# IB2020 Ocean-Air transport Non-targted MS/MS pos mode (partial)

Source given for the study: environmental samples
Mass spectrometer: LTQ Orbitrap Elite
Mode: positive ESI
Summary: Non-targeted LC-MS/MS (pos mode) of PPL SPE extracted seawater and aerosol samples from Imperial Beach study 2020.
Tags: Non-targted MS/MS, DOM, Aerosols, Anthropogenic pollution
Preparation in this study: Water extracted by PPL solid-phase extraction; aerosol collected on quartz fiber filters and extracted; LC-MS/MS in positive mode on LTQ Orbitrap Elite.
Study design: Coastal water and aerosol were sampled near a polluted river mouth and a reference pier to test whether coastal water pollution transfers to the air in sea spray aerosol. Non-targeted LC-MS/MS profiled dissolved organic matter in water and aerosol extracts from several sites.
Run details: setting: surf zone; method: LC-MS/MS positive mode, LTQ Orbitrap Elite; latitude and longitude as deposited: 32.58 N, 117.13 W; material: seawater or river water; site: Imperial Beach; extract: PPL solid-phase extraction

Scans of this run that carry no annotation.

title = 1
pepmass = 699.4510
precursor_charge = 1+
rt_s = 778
MZ;Abund
698.482;1
699.449;100
699.600;3
//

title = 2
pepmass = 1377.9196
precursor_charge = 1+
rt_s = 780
MZ;Abund
95.883;6
402.402;6
420.880;6
448.737;6
471.500;6
516.707;6
699.446;43
700.451;100
701.456;50
1104.804;6
//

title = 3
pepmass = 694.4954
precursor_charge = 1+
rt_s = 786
MZ;Abund
210.034;5
221.917;5
309.278;77
311.293;100
332.837;5
352.113;5
366.786;6
435.928;5
475.395;5
567.658;5
//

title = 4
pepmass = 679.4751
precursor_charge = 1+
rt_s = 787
MZ;Abund
397.156;4
398.158;9
399.164;6
467.234;9
468.236;38
469.240;39
537.313;7
538.314;56
539.317;100
609.391;8
//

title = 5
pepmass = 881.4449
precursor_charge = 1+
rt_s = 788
MZ;Abund
270.985;29
288.994;5
321.178;14
323.194;17
329.027;22
579.219;9
603.218;100
604.222;9
605.233;73
881.441;69
//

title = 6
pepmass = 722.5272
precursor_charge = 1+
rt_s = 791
MZ;Abund
397.153;2
467.232;24
537.310;100
607.389;23
677.467;3
//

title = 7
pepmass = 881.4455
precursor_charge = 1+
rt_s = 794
MZ;Abund
270.985;30
288.995;6
321.179;14
323.194;16
329.027;17
485.992;5
579.217;5
603.220;100
605.234;73
881.441;76
//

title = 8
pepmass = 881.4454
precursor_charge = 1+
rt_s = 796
MZ;Abund
219.030;3
270.984;24
321.179;16
323.194;18
329.027;18
579.210;9
603.218;100
605.234;73
699.428;3
881.441;65
//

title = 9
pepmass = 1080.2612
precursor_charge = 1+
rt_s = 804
MZ;Abund
82.054;6
192.789;8
218.128;5
232.068;6
244.101;7
443.253;5
527.712;6
624.848;5
902.709;5
1080.257;100
//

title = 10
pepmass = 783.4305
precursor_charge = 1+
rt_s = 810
MZ;Abund
230.993;4
270.984;9
273.179;10
307.225;3
325.234;11
329.027;5
347.219;8
555.219;100
557.415;40
783.424;51
//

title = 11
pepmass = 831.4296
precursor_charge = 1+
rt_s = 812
MZ;Abund
270.985;16
273.179;7
321.178;11
329.026;12
555.219;100
556.217;4
579.350;4
603.218;55
604.211;3
831.426;75
//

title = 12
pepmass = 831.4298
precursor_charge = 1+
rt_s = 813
MZ;Abund
270.985;18
273.179;8
288.995;4
321.179;9
329.027;10
555.219;100
556.223;8
603.219;56
604.222;6
831.427;72
//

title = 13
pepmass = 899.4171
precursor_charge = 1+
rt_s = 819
MZ;Abund
57.973;4
270.984;7
273.179;6
290.746;3
306.784;3
345.021;5
555.219;47
603.218;31
732.596;4
831.426;100
//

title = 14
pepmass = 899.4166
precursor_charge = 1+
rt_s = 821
MZ;Abund
219.141;5
232.945;8
270.984;13
321.176;7
329.027;7
345.020;13
555.219;79
603.219;50
747.259;6
831.426;100
//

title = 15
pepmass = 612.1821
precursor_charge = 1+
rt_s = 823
MZ;Abund
91.057;42
167.055;27
239.094;51
241.091;25
285.009;23
299.061;38
301.058;31
355.069;58
356.070;41
357.067;100
//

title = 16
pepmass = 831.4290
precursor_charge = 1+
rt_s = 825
MZ;Abund
270.985;24
299.060;19
321.179;14
329.026;15
355.068;18
555.218;100
556.222;26
603.218;67
604.221;20
831.426;56
//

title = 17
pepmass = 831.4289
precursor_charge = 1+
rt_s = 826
MZ;Abund
270.985;23
273.179;9
288.997;5
321.178;12
329.026;13
555.219;100
556.222;22
603.218;71
604.221;15
831.427;69
//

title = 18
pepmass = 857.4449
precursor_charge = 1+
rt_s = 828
MZ;Abund
270.985;14
273.179;5
288.994;2
329.027;8
347.195;11
555.219;100
556.218;4
581.228;2
629.234;19
857.441;44
//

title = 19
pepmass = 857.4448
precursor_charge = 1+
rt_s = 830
MZ;Abund
270.985;10
273.179;4
288.997;2
329.026;8
347.194;11
555.218;100
556.221;10
629.233;22
630.231;2
857.441;46
//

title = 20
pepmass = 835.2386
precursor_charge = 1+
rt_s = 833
MZ;Abund
167.055;16
239.094;23
285.241;16
299.060;22
300.061;20
355.068;18
356.069;20
357.066;19
399.249;38
609.446;100
//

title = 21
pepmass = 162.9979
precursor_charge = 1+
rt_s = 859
MZ;Abund
116.966;13
139.982;100
//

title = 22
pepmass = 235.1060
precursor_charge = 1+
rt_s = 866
MZ;Abund
111.053;17
131.973;2
151.038;46
151.074;2
161.095;2
175.111;2
179.106;3
189.126;3
217.121;4
235.105;100
//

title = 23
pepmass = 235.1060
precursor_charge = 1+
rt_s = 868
MZ;Abund
111.053;18
131.974;3
151.038;48
175.075;3
175.111;3
179.106;2
189.126;3
217.085;3
217.122;3
235.105;100
//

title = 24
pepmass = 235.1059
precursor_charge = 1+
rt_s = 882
MZ;Abund
111.053;19
151.038;52
175.075;2
175.111;3
179.106;3
189.090;3
189.127;3
217.085;2
217.121;3
235.105;100
//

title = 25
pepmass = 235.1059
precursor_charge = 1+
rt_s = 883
MZ;Abund
111.053;17
151.038;44
175.076;2
175.112;3
179.107;3
189.091;2
189.128;3
207.137;2
217.123;3
235.107;100
//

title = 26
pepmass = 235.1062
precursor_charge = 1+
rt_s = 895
MZ;Abund
111.053;18
151.039;47
175.076;3
175.112;3
179.107;2
189.091;2
189.127;3
217.085;2
217.122;4
235.106;100
//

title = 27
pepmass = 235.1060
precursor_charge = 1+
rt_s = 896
MZ;Abund
111.053;17
151.038;48
161.096;2
175.075;2
175.112;3
179.107;3
189.091;2
217.085;3
217.122;4
235.106;100
//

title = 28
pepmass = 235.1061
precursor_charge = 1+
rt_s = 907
MZ;Abund
111.053;17
151.038;46
175.075;4
175.111;3
179.107;4
189.091;3
189.127;4
217.085;3
217.122;4
235.105;100
//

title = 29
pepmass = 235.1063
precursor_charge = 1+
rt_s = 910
MZ;Abund
111.053;14
151.038;47
175.075;5
175.112;5
179.107;5
189.091;4
189.127;4
217.085;5
217.122;7
235.105;100
//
